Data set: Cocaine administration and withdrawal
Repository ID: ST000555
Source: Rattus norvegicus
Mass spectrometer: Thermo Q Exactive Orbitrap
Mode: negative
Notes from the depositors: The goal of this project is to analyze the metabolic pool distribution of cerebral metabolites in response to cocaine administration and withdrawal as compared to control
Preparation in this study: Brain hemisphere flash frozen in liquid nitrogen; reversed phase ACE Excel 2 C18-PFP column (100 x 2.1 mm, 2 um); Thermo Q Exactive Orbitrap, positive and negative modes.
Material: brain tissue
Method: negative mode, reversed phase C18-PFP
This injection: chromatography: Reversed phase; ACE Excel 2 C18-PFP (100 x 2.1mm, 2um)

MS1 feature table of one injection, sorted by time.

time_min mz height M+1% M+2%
3.93 647.7 6.1e4 - -
3.98 670.4 4.6e4 6 -
4.02 930.6 4.2e4 - -
4.05 781.0 4.0e4 10 -
4.06 158.2 2.4e6 8 1
4.07 157.3 5.8e5 - -
4.07 156.3 6.8e4 - -
4.08 827.6 7.4e4 14 -
4.11 487.3 1.2e6 25 5
4.11 243.3 3.8e5 4 1
4.11 975.4 1.3e5 58 20
4.11 509.3 1.1e5 27 9
4.11 997.4 6.9e4 51 24
4.13 283.2 1.4e5 19 -
4.13 906.5 6.2e4 22 -
4.14 870.1 5.2e4 28 -
4.16 410.3 6.1e4 28 -
4.17 444.3 8.2e4 31 -
4.21 385.1 4.0e4 27 13
4.26 804.2 3.9e4 - -
4.40 285.2 3.8e5 19 2
4.40 142.2 4.6e4 - -
4.46 471.3 8.8e4 31 8
4.46 309.2 6.0e4 24 -
4.46 444.3 5.3e4 32 -
4.51 471.3 1.8e5 28 5
4.51 493.3 5.7e4 27 6
4.54 333.3 1.8e5 24 4
4.60 157.1 7.2e4 11 -
4.61 335.2 6.2e4 23 18
4.62 239.2 7.5e4 15 -
4.65 293.1 5.3e5 18 3
4.65 377.0 4.2e4 25 7
4.67 311.3 7.4e5 18 3
4.67 155.2 8.0e4 - -
4.67 333.2 6.9e4 - -
4.68 243.2 2.6e5 15 2
4.69 305.1 4.5e4 23 -
4.71 335.2 4.4e4 23 -
4.73 422.3 4.7e4 30 -
